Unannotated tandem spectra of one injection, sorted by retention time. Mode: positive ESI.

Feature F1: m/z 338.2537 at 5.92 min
Product m/z	101.0632	212.1905	230.1504	249.1749	253.1540	283.0815	291.1053	296.2895	299.1852	316.8932	321.3409	328.9149
Abundance	67	37	88	74	57	83	65	100	29	73	82	70

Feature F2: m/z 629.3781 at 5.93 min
Product m/z	103.0745	117.0925	129.0960	131.1058	133.0857	147.1035	161.1133	177.1083	179.1064	191.1366	206.1529	226.1653	235.1486	241.1553	253.1546	272.1523	338.2676	384.2572	391.3268	394.8189	403.2385	455.2656	504.8145	549.1451	626.3844	626.9045	627.4120	627.7199
Abundance	100	94	32	34	75	87	44	45	31	42	32	30	46	31	31	38	40	35	37	30	30	31	29	39	35	95	100	89

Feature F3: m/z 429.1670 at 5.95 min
Product m/z	81.0324	140.0330	142.9384	180.9774	225.1523	243.1571	245.1466	269.1765	277.0053	279.1931	287.1893	293.2031	300.9012	305.2073	329.1991	331.2164	347.1851	348.1793	356.2523	393.1619	395.1955	411.1692	412.1712	412.3931	421.1395	422.2488	426.2596	427.2603
Abundance	10	8	6	7	14	15	13	7	7	9	10	7	8	10	10	32	6	8	7	42	6	100	42	8	9	8	7	6

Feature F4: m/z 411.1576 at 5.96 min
Product m/z	107.0811	179.0229	214.1552	233.1807	241.1453	243.1649	259.1557	261.1707	264.0940	286.1757	287.1896	289.0878	301.1269	307.1899	324.2200	325.2746	329.1651	329.2018	331.2173	332.2324	339.2560	347.1853	349.2312	356.8677	393.1617	394.1651	395.1920	396.2012
Abundance	9	15	8	8	30	12	21	20	9	10	19	11	9	9	9	10	12	10	100	9	8	14	14	8	67	10	12	9

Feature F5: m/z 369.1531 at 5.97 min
Product m/z	142.9368	144.9319	257.8426	292.1965	311.0989	311.2070	327.1458	335.1675	353.2559	364.8572	367.1999	367.2292	367.2862
Abundance	100	13	12	5	15	17	20	20	21	18	12	26	19

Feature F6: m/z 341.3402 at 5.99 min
Product m/z	85.1035	245.2491	296.2929	297.2969
Abundance	5	7	100	19

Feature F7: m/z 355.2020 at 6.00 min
Product m/z	89.0578	107.0685	109.0998	247.0869	247.2391	296.2914	325.1287	339.2882
Abundance	15	92	21	12	10	100	12	12

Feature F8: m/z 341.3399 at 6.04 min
Product m/z	105.0311	163.0749	239.2377	296.2927	297.2981
Abundance	23	100	5	43	16

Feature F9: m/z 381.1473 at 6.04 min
Product m/z	80.9447	117.0889	129.0878	190.9556	208.9623	209.0270	217.0772	237.0593	241.1431	243.1599	253.0976	253.1488	259.1523	261.1856	262.1906	265.1420	280.1868	284.1927	286.1925	296.2471	301.2033	317.1758	319.2138	365.1327	365.1873	370.7979
Abundance	35	43	9	45	30	15	25	9	23	35	27	32	49	21	29	33	24	23	8	29	100	35	67	38	29	15

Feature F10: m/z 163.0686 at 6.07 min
Product m/z	105.0327	106.0339	141.1180	145.9276
Abundance	100	28	7	7

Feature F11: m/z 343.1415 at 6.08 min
Product m/z	105.0331	105.0789	163.0753	163.1278	164.0788	165.0922	195.1368	229.0757	239.2411	293.0970	296.2950	297.2972	298.0857	306.1368	341.2651	341.3516
Abundance	19	6	100	7	14	6	8	7	5	5	70	19	5	4	7	81

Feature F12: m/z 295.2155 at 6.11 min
Product m/z	81.0310	109.0940	109.1218	149.1461	151.1113	165.0952	209.0668	213.8826	231.2142	241.2093	242.2010	250.2218	277.2156	277.2857	278.2213	284.1447	284.1768
Abundance	10	8	7	9	13	8	13	10	7	6	14	8	100	6	29	9	9

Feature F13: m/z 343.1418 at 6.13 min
Product m/z	105.0313	136.1207	163.0742	164.0801	241.9305	264.0839	296.2929	297.2952	298.2976	313.8681	323.2390	341.3525
Abundance	20	5	100	10	4	5	28	8	4	5	5	77

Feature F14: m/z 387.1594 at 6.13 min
Product m/z	85.0995	135.1342	136.9210	147.1064	154.9303	172.9470	190.9528	197.0439	203.0375	233.0213	244.0991	269.1750	271.1915	289.2117	289.9735	307.8366	314.0598	333.1376	351.1498	352.1600	353.1769	368.8800	369.1624	371.1937	378.0673	383.0742	385.2281	385.2909
Abundance	6	6	7	6	11	9	48	5	4	4	8	5	11	4	8	5	7	11	9	5	5	6	100	8	6	5	9	5

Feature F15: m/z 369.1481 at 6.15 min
Product m/z	86.1035	120.9277	136.9170	154.9294	172.9404	190.9537	191.9507	192.9479	208.8705	213.0718	215.9048	233.2315	251.2584	253.0793	267.1009	268.2648	271.1981	309.1969	333.1419	333.1761	345.1082	350.1730	351.1486	361.7027	366.2160	367.1840	367.2068	367.3636
Abundance	33	22	24	31	62	100	22	36	16	20	23	29	14	15	14	26	15	26	53	16	27	19	74	34	16	14	14	17

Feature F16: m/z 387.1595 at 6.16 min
Product m/z	136.9203	138.9133	154.9309	172.9390	190.9511	192.9659	205.1151	208.9611	253.1838	271.1928	311.1953	323.1975	333.1396	341.2307	351.1418	352.1557	352.1792	369.0668	369.1620	370.1632	370.8720	371.1593	375.4566	384.7046
Abundance	10	6	8	16	20	8	5	11	5	5	6	11	17	7	13	5	5	5	100	23	11	10	6	6

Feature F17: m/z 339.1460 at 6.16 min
Product m/z	142.9363	151.0704	152.8986	201.9242	220.8699	239.0936	246.8958	254.8744	259.7462	265.0142	282.2984	296.2947	337.1078
Abundance	17	19	5	14	14	23	18	19	13	22	19	100	34

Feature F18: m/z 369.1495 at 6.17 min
Product m/z	85.0668	131.1632	136.9333	147.0980	172.9388	190.9561	192.9537	227.0655	229.0820	247.0815	248.9078	253.1449	261.9091	270.9070	274.1068	286.8864	290.8440	290.9138	309.2910	315.1895	344.8688	345.2051	350.1811	351.0850	351.1281	365.1520	367.2835
Abundance	24	5	16	27	36	100	18	7	31	14	17	26	20	20	33	12	32	22	12	13	18	15	26	26	14	16	19

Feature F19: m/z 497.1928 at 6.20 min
Product m/z	103.0740	131.1044	132.0184	133.0850	135.0849	148.1056	174.9368	192.9462	221.1449	236.9363	240.0963	254.9458	257.1094	272.9568	275.1143	276.1211	290.9680	293.1276	294.1357	321.1248	323.0952	367.0748	385.0857	403.1017	479.1953	481.2363	492.7650	495.2938
Abundance	22	10	12	15	10	10	13	12	11	20	11	13	14	22	24	12	50	100	17	16	11	24	39	19	15	15	11	15

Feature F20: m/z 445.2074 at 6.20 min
Product m/z	107.0906	163.1481	177.1099	191.1019	202.9618	213.9698	220.9729	221.1322	222.9666	238.9938	270.1802	283.2566	309.2773	315.0798	331.1863	333.0988	334.0999	363.3218	379.1263	383.0777	408.3339	435.7950	436.7409
Abundance	6	5	9	5	56	6	98	4	6	4	6	5	4	13	5	100	10	8	5	4	5	5	5

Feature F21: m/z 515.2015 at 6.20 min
Product m/z	89.0574	133.0835	210.9593	239.0942	257.1095	272.9689	275.1181	276.1408	285.2079	290.9671	293.1240	295.1490	303.1121	309.2770	321.1292	323.0750	367.0730	375.2093	385.0801	403.0901	455.3513	462.2027	497.2087	498.2108	499.2054	500.2088	512.3311	513.1740
Abundance	10	13	22	9	36	12	28	11	11	39	45	10	12	13	11	17	10	12	11	33	10	10	100	29	13	13	10	11

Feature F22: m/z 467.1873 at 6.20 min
Product m/z	133.0829	135.1172	179.1101	180.1369	181.1000	198.9640	198.9939	205.1371	207.0486	209.1474	240.1102	242.9535	262.2238	296.1630	310.2049	311.0887	318.9296	330.9453	355.0775	356.0839	385.2911	410.1462	420.9888	438.7702	446.2207	456.7697	464.8865	465.3085
Abundance	18	17	15	18	31	95	21	15	20	20	21	66	15	29	14	59	13	31	100	20	13	14	23	25	13	24	26	14

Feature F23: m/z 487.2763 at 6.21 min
Product m/z	89.0600	101.0923	169.0963	177.1087	189.0425	193.1129	209.1145	210.1211	225.1005	230.8957	240.1544	251.0837	277.0966	278.9851	283.1498	294.2000	307.2005	309.9773	333.1836	343.8322	344.8481	407.3360	409.3456	439.0293	445.2231	445.9832	446.2124	485.7487
Abundance	10	7	9	7	7	8	7	15	11	8	9	9	6	7	10	7	7	10	8	8	6	100	19	6	28	8	16	6

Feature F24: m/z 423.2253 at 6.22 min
Product m/z	85.0983	99.0066	113.1321	165.0816	169.0399	180.9811	181.0906	184.0693	198.9885	199.0320	199.9914	200.9902	245.0657	342.2746	366.1399	386.8866
Abundance	6	14	26	4	5	41	5	5	100	4	8	12	8	5	7	4

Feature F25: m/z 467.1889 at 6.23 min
Product m/z	127.0769	128.8596	146.0924	177.1101	198.9624	199.9668	217.0502	224.9912	242.9593	246.8773	259.0579	276.2026	288.1477	311.0928	322.1756	328.1464	336.1294	355.0778	361.1989	388.9007	393.2026	409.0515	419.1916	428.2714	428.8467	447.8954	465.1364	465.3156
Abundance	27	16	24	15	67	12	14	14	34	26	22	11	17	14	19	18	15	100	14	18	17	20	14	13	12	18	16	40

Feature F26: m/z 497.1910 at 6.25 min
Product m/z	95.0839	148.0953	155.0961	182.0270	184.0679	189.1706	193.1340	210.9538	228.9736	254.9460	267.2263	275.1123	285.2009	289.1133	290.9711	293.1241	307.7225	331.8589	335.6757	352.1932	377.8697	385.0869	440.7216	468.1925	479.2061	480.2214	483.2653	495.3044
Abundance	22	19	21	24	17	20	19	22	19	20	20	32	22	18	20	100	20	23	19	25	23	31	19	19	25	25	19	20

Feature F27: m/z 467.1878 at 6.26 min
Product m/z	140.0687	189.1255	198.9605	211.0720	239.1617	242.9483	273.1030	281.1104	282.2055	311.0904	319.2021	337.0071	357.0715	361.1844	377.1987	385.2982	401.1680	412.9171	415.1736	419.8030	427.7337	430.7967	447.3264	448.9958	449.7949	451.3524	457.2623	464.8984
Abundance	49	74	51	60	88	82	74	59	54	66	66	64	57	80	49	65	86	53	51	53	71	56	53	53	100	96	64	70

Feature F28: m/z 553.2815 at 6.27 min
Product m/z	89.0617	133.0842	202.1513	210.1165	227.1982	273.2209	308.1651	338.2373	342.2585	374.8574	375.2420	409.2143	412.7244	412.8806	437.1621	442.3087	451.3605	452.3561	468.3781	473.3430	474.3461	475.3400	497.0220	508.4141	535.3235	550.3388	551.3232	553.2874
Abundance	6	5	6	9	15	6	8	5	7	10	7	7	6	5	7	5	5	14	5	100	42	5	8	7	5	5	7	8

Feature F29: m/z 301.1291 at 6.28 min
Product m/z	123.1166	172.0714	238.7296	245.8830	258.9897	266.9557	299.1083
Abundance	74	100	21	71	76	64	56

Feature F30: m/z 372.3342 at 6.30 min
Product m/z	119.0852	203.9171	227.0590	236.1013	283.2627	284.2685	286.8990	316.8731	317.8723	318.8701	335.1977	352.7962	352.9850	353.9741	361.2310	363.1372
Abundance	7	6	12	8	100	33	6	7	5	6	15	7	6	8	6	11

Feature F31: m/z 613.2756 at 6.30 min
Product m/z	147.0630	157.0851	177.1163	227.1228	233.0693	261.2224	277.0961	295.1451	302.8677	350.4086	355.1827	378.2821	393.2293	401.2567	427.3076	445.2927	490.3228	497.0139	500.2859	524.8135	533.3354	534.3422	578.2365	579.3907	595.5470	610.0248	610.4667	611.3959
Abundance	39	44	40	32	32	30	60	47	37	56	39	32	38	31	37	56	31	30	32	37	100	40	32	29	36	38	29	41

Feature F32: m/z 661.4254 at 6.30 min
Product m/z	117.0907	125.0941	222.1499	227.1307	245.1309	364.1723	372.3641	408.8296	413.1393	438.7857	455.3308	469.2533	476.4126	486.7615	514.2910	528.3270	543.3872	561.3958	562.4016	562.5021	565.4118	607.5172	622.8644	627.4420	634.7325	659.3879	659.4158	659.8460
Abundance	40	38	36	35	49	36	45	33	32	41	31	33	37	37	32	31	100	67	80	31	32	31	33	42	42	32	44	31

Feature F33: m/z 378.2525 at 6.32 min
Product m/z	109.0993	140.0372	199.0622	228.2035	254.8657	262.8848	263.0896	279.0663	280.1239	281.0220	288.8539	318.2040	323.3828	331.0498	348.1889	348.8903	357.1974	361.2774	376.2383
Abundance	8	100	7	5	10	11	8	9	7	4	6	7	10	7	7	11	7	6	12

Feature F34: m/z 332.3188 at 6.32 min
Product m/z	91.0525	107.0841	135.0853	187.0217	226.1210	227.2048	240.2666	241.1890	241.2640	265.2326	271.0592	271.1517	274.9471	296.2452	297.2415	310.0984	317.2034	330.2015
Abundance	13	19	21	16	16	21	100	14	22	17	4	12	9	17	17	4	12	14

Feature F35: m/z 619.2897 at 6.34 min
Product m/z	119.0816	191.0950	237.1208	253.2204	257.0061	263.0709	263.9530	303.1917	325.2412	327.1641	376.9409	390.8553	422.2393	428.8349	444.3788	448.7807	448.8569	461.7148	462.2704	482.8945	499.3576	509.0957	525.2932	540.4144	542.7414	615.8619	616.3762	617.3904
Abundance	74	72	68	61	69	71	70	61	66	64	63	74	85	79	81	68	69	78	72	72	97	93	72	95	83	100	83	72

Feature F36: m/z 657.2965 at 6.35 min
Product m/z	99.0830	101.0957	117.0894	133.0889	193.1208	209.1447	218.0971	233.0680	251.0836	259.0891	392.8540	393.2932	397.3532	401.2557	405.2123	467.2822	523.3029	533.3524	534.3269	552.9966	561.3973	563.4064	593.9304	601.5667	631.3531	654.0796	654.3918	655.7062
Abundance	10	11	11	12	10	9	9	12	12	9	10	9	11	10	10	11	10	9	10	8	100	11	9	15	10	16	8	11

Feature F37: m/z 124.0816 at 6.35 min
Product m/z	114.0176
Abundance	100

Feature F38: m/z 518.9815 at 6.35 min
Product m/z	89.0610	95.0100	147.1000	159.1158	210.0062	217.2032	225.1418	227.1213	237.0835	245.1503	263.0505	304.8576	312.1947	316.2048	329.2097	353.2089	375.2076	381.1967	422.9855	435.8319	442.7950	476.3199	498.4601	498.5307	507.4987	511.0195	516.9599	517.3658
Abundance	23	20	19	20	18	21	19	20	22	23	27	20	21	21	19	20	18	24	20	28	28	18	25	18	34	20	26	100

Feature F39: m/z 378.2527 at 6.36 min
Product m/z	140.0372	141.0385	142.0414	185.0637	186.1461	233.0360	235.0425	239.2325	241.0700	250.1814	250.8355	262.2506	272.8844	316.1817	336.7233	342.2144	350.8715	358.2364	358.8863	359.2560	360.1008	363.3336	373.8859
Abundance	100	6	7	6	9	7	7	11	7	6	9	4	10	6	8	6	9	7	5	6	8	4	7

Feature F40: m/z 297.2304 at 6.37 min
Product m/z	83.0489	95.0856	109.0957	117.0753	135.1145	153.1276	157.0797	165.0728	171.1595	183.1373	184.1376	245.0673	247.0827	248.9548	251.2388	259.8906	261.2205	266.9956	270.9199	277.1391	279.2247	280.9128	281.2750	294.9042	295.1072	295.1632	295.2375
Abundance	21	18	24	32	27	24	7	22	14	100	31	18	23	22	47	26	61	18	13	19	34	9	15	24	15	7	21

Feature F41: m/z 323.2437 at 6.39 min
Product m/z	179.0324	209.1941	223.0613	261.0604	272.0090	274.2662	275.1212	294.9707	299.1595	318.3582	320.7984	321.2350	321.2764
Abundance	77	100	67	39	62	15	11	15	21	33	21	36	60

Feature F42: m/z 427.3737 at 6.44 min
Product m/z	324.3253	325.3300
Abundance	100	17

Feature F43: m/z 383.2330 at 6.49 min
Product m/z	80.9459	85.1005	99.1100	99.1232	113.1298	171.1941	222.9168	227.2351	267.1679	270.9170	285.2475	297.0627	303.2921	305.0959	306.9031	313.1832	321.2056	324.3228	325.2391	336.2023	340.2058	362.2131	363.2154	367.3342	380.9395	381.2049	381.3211	383.2323
Abundance	46	51	26	28	41	16	22	78	18	14	12	6	100	15	19	17	13	31	66	21	30	35	9	19	14	18	8	43

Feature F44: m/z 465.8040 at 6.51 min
Product m/z	89.0665	97.0615	113.1554	133.0863	144.0806	173.0947	177.1106	177.1391	178.1121	189.0383	208.8602	221.1409	231.0500	233.0783	234.1287	251.0796	254.1409	283.0330	283.1731	303.1746	305.1605	333.1869	373.2106	436.7187	456.3427	457.3025	457.8014	463.3056
Abundance	16	12	14	79	16	13	43	13	13	16	14	15	16	18	19	27	19	14	100	13	13	42	58	14	13	14	13	22

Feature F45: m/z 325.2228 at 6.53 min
Product m/z	117.0530	197.0116	219.0949	264.1951	266.9553	267.1695	275.8949	303.1228
Abundance	69	28	26	40	72	34	100	35

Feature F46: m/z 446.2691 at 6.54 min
Product m/z	107.0679	125.0965	133.0987	174.0332	182.0583	195.0155	197.0214	202.1014	214.9896	219.1179	231.1170	267.1560	283.1766	289.1502	348.9227	366.8274	369.3578	371.2316	390.1920	393.0910	411.4128	435.7873	443.2694	443.3358	444.2873	444.3308	444.3910	444.4171
Abundance	29	33	49	26	36	34	29	33	32	50	48	34	30	33	44	33	42	32	37	39	35	44	26	100	28	72	28	33

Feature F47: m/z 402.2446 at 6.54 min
Product m/z	89.0576	133.0833	140.0364	155.1017	177.1091	178.1157	227.0544	240.1850	272.1307	277.0973	294.8968	307.6696	308.1808	331.1557	332.2137	338.9604	347.2690	367.2827	369.0216	380.7363	385.0434	387.1880	392.2680	399.7499	400.2187	400.2482	400.2861	400.3613
Abundance	27	37	47	30	30	26	20	21	25	24	32	18	63	17	24	23	19	17	22	23	17	18	33	100	24	34	31	19

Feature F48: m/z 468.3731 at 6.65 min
Product m/z	133.0849	177.1101	221.1360	257.2479	283.1729	451.3628	452.3616
Abundance	13	13	5	6	12	100	30

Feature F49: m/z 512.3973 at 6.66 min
Product m/z	97.1041	105.0640	133.0782	213.2146	219.1443	222.9641	255.2318	283.1287	294.3427	295.1388	300.0902	311.6902	312.1906	327.1928	333.1859	348.2408	398.1964	400.2101	411.1453	416.8564	426.3490	443.2468	495.3918	496.3888	498.4911	499.3545	507.4993	509.3253
Abundance	18	28	19	18	18	19	20	17	19	19	17	17	17	27	27	29	16	21	17	17	20	21	100	18	23	17	58	16

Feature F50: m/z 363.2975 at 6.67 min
Product m/z	86.1066	89.0569	107.0665	112.0309	113.1287	117.0888	123.1205	133.0835	133.1106	134.0860	153.0148	177.0854	177.1131	191.0264	195.1226	207.0516	213.2190	257.2497	281.2418	308.8825	316.1525
Abundance	16	9	13	16	10	15	18	87	5	15	11	11	16	18	100	13	18	10	10	11	13

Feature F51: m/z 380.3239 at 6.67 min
Product m/z	84.0530	121.0995	133.0786	170.1960	177.1104	195.1217	221.1842	238.2336	239.0519	251.0922	255.1685	255.8905	281.1384	281.2699	296.9911	301.2693	331.2077	337.1740	341.2038	363.3101	363.8311	364.3127	378.1708
Abundance	8	5	5	7	5	18	6	5	5	7	4	5	9	5	6	4	4	5	7	100	9	31	8

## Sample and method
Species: Homo sapiens
Acquired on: maXis
This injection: clinical group: healthy; extract: ethanol-water 1:1; method: C18 reverse phase, ESI positive, maXis; material: facial skin swab
Study: Shiseido skin samples
Accession: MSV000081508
